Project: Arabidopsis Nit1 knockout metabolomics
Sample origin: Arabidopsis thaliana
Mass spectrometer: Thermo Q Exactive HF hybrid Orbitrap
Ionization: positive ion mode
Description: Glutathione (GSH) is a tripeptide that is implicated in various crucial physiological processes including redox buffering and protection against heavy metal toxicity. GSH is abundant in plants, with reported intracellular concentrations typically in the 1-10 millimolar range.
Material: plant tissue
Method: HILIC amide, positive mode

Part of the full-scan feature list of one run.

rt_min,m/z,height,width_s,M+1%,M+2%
0.91,149.024,4.2e6,2,8,-
0.91,607.292,4.1e6,2,42,10
0.91,231.159,1.5e6,2,-,-
0.91,248.053,1.2e6,2,-,-
0.91,229.180,1.0e6,2,16,-
0.91,186.131,8.7e5,2,-,-
0.91,269.248,6.9e5,2,17,-
0.91,313.144,6.1e5,2,-,-
0.91,250.052,5.9e5,2,-,-
0.92,227.201,1.9e6,2,14,-
0.92,362.291,1.1e6,2,21,-
0.92,61.040,8.4e5,11,-,-
0.92,244.228,6.0e5,2,-,-
0.92,214.080,5.4e5,16,-,-
0.92,291.232,5.3e5,2,-,-
0.92,267.172,2.0e6,2,-,-
0.92,245.139,1.0e6,2,-,-
0.92,262.165,9.5e5,2,-,-
0.92,237.185,5.8e5,3,16,-
0.93,340.249,1.6e6,2,20,-
0.94,306.301,7.3e5,2,-,-
0.94,269.202,6.2e5,2,-,-
0.94,246.170,5.6e5,2,-,-
0.94,230.175,5.5e5,3,-,-
0.94,568.429,5.5e5,2,45,-
0.95,364.115,2.8e6,2,15,-
0.95,318.110,2.0e6,2,14,8
0.95,218.121,9.7e5,2,-,-
0.95,348.121,8.5e5,4,17,-
0.95,181.123,7.9e5,3,-,-
0.95,244.082,6.7e5,2,-,-
0.95,871.574,6.1e5,2,69,-
0.95,227.055,5.8e5,2,-,-
0.95,183.993,5.4e5,2,-,-
0.96,228.196,4.9e6,2,12,-
0.96,169.123,4.7e6,3,10,-
0.96,187.127,4.6e6,2,-,-
0.96,244.191,3.5e6,2,13,-
0.96,144.982,2.6e6,10,-,-
0.96,160.076,1.6e6,9,10,-
0.96,208.170,1.6e6,2,-,-
0.96,209.154,1.1e6,4,12,-
0.96,95.049,7.8e5,2,-,-
0.96,211.133,7.8e5,4,-,-
0.96,310.311,7.1e5,2,-,-
0.96,424.283,6.8e5,2,-,-
0.96,227.128,6.8e5,3,-,-
0.96,195.102,6.4e5,2,-,-
0.96,221.132,5.9e5,2,-,-
0.96,209.178,5.5e5,2,-,-
0.96,176.071,2.0e6,2,-,-
0.96,220.097,1.7e6,2,-,-
0.96,291.102,1.6e6,2,12,14
0.96,192.139,1.5e6,2,12,-
0.96,172.170,1.2e6,2,-,-
0.96,288.254,8.7e5,2,-,-
0.96,202.144,8.5e5,2,-,-
0.96,153.091,7.3e5,4,-,-
0.96,167.107,7.2e5,4,-,-
0.96,236.092,7.1e5,2,-,-
0.96,185.118,6.6e5,5,-,-
0.96,210.110,5.3e5,9,-,-
0.97,239.128,8.6e5,3,-,-
0.97,242.139,6.4e5,3,-,-
0.98,191.180,2.7e6,2,13,-
0.98,217.107,2.2e6,2,11,-
0.98,177.149,2.1e6,2,-,-
0.98,183.078,1.1e6,2,-,-
0.98,234.134,1.0e6,2,-,-
0.98,135.117,9.9e5,3,-,-
0.98,179.064,9.3e5,2,-,-
0.98,256.155,8.3e5,4,12,-
0.98,306.192,7.0e5,2,-,-
0.98,169.086,6.7e5,3,-,-
0.98,297.243,6.1e5,2,-,-
0.98,172.133,5.3e5,3,-,-
0.99,376.306,1.5e6,2,22,-
0.99,205.098,1.3e6,2,-,-
0.99,420.178,6.2e5,2,-,-
0.99,123.117,2.9e6,5,9,-
0.99,130.065,2.2e6,6,7,-
0.99,422.375,1.4e6,2,30,-
0.99,107.086,1.2e6,5,10,-
0.99,191.164,1.1e6,3,12,-
0.99,73.065,1.0e6,2,-,-
0.99,191.082,8.3e5,2,-,-
0.99,197.118,8.1e5,5,-,-
0.99,151.112,7.7e5,4,-,-
0.99,390.167,7.4e5,2,-,-
0.99,221.139,5.9e5,2,-,-
0.99,153.055,5.5e5,2,-,-
1.00,153.128,1.5e6,2,-,-
1.00,92.037,1.3e6,10,-,-
1.00,200.165,7.3e5,3,-,-
1.00,228.087,5.9e5,2,-,-
1.00,171.138,5.5e5,2,-,-
1.01,163.133,3.4e6,9,-,-
1.01,116.053,2.6e6,2,-,-
1.01,225.978,2.1e6,2,-,-
1.01,201.066,1.5e6,2,-,-
1.01,164.056,9.9e5,2,-,-
1.01,227.977,8.5e5,2,-,-
1.01,256.227,6.0e5,2,-,-
1.01,554.515,5.8e5,2,39,-
1.02,258.134,4.5e6,2,13,-
1.02,73.065,4.1e6,2,-,-
1.02,183.065,1.7e6,2,-,-
1.02,289.253,1.2e6,2,23,-
1.02,117.091,8.6e5,2,-,-
1.02,124.087,8.5e5,6,-,-
1.02,279.063,8.0e5,2,-,-
1.02,189.149,6.4e5,2,-,-
1.02,161.071,6.0e5,2,-,-
1.02,211.097,6.0e5,2,-,-
1.02,221.092,5.6e5,2,-,-
1.02,257.223,5.4e5,2,-,-
1.03,180.160,4.9e6,2,9,-
1.03,170.118,3.2e6,14,-,-
1.03,107.070,2.7e6,3,-,-
1.03,201.048,2.3e6,2,-,-
1.03,118.065,1.8e6,10,-,-
1.03,130.050,1.7e6,23,-,-
1.03,432.239,1.2e6,2,22,-
1.03,600.418,1.2e6,2,57,-
1.03,421.134,1.1e6,2,-,-
1.03,211.170,1.0e6,2,-,-
1.03,402.071,9.9e5,2,-,-
1.03,415.212,8.5e5,2,25,-
1.03,109.101,8.4e5,3,-,-
1.03,149.060,8.4e5,2,-,-
1.03,386.097,6.5e5,3,-,-
1.03,106.050,5.8e5,19,-,-
1.03,225.196,5.7e5,3,-,-
1.03,102.037,5.5e5,2,-,-
1.03,263.082,5.4e5,2,-,-
1.03,136.076,5.3e5,2,-,-
1.03,391.123,1.2e6,2,21,-
1.03,250.178,1.1e6,2,-,-
1.03,266.152,1.1e6,2,-,-
1.03,193.159,6.9e5,2,-,-
1.03,318.124,6.6e5,2,-,-
1.03,273.254,5.5e5,2,-,-
1.04,277.084,9.2e5,2,-,-
1.05,223.060,4.6e6,2,11,-
1.05,204.142,3.6e6,2,11,5
1.05,214.180,2.7e6,2,12,-
1.05,146.060,2.7e6,2,10,-
1.05,187.115,2.3e6,2,-,-
1.05,221.075,1.8e6,2,-,-
1.05,203.082,1.3e6,2,12,-
1.05,220.108,9.4e5,2,-,-
1.05,279.094,9.1e5,2,15,-
1.05,102.092,6.1e5,2,-,-
1.05,404.207,6.1e5,2,-,-
1.05,184.170,5.8e5,2,-,-
1.05,593.276,5.7e5,2,-,-
1.05,284.186,5.6e5,3,-,-
1.06,166.144,3.3e6,2,7,-
1.06,176.071,3.0e6,2,-,-
1.06,363.160,2.1e6,2,-,-
1.06,183.102,2.0e6,2,-,-
1.06,89.060,1.2e6,4,-,-
1.06,364.165,1.1e6,2,-,-
1.06,465.166,5.5e5,1,-,-
1.06,236.093,4.8e6,4,14,-
1.06,235.137,2.1e6,2,-,-
1.06,206.081,1.6e6,2,-,-
1.06,200.165,1.5e6,2,-,-
1.06,190.126,9.5e5,2,-,-
1.06,122.097,7.8e5,23,-,-
1.07,206.067,7.0e5,2,-,-
1.07,142.123,6.6e5,9,-,-
1.08,199.744,1.1e6,2,-,-
1.08,403.245,4.8e6,2,-,-
1.08,425.227,4.5e6,2,17,-
1.08,251.186,2.5e6,2,-,-
1.08,118.065,2.4e6,6,-,-
1.08,187.102,2.2e6,2,-,-
1.08,198.676,1.8e6,2,-,-
1.08,121.101,1.6e6,2,-,-
1.08,260.179,1.4e6,2,-,-
1.08,63.998,1.4e6,3,-,-
1.08,96.081,1.2e6,2,-,-
1.08,204.551,1.1e6,2,-,-
1.08,93.070,1.0e6,2,-,-
1.08,91.054,9.9e5,3,-,-
1.08,246.164,8.0e5,4,-,-
1.08,275.215,7.7e5,2,-,-
1.08,63.997,7.6e5,2,-,-
1.08,95.086,6.9e5,3,-,-
1.08,82.065,6.2e5,2,-,-
1.08,69.070,5.3e5,3,-,-
1.09,201.340,8.6e5,2,-,-
1.10,237.070,1.2e6,2,-,-
1.10,198.680,9.8e5,2,-,-
1.10,194.047,8.1e5,2,-,-
1.11,130.065,1.6e6,3,-,-
1.11,135.102,1.6e6,2,-,-
1.11,391.123,1.5e6,3,-,-
1.11,131.061,1.4e6,2,-,-
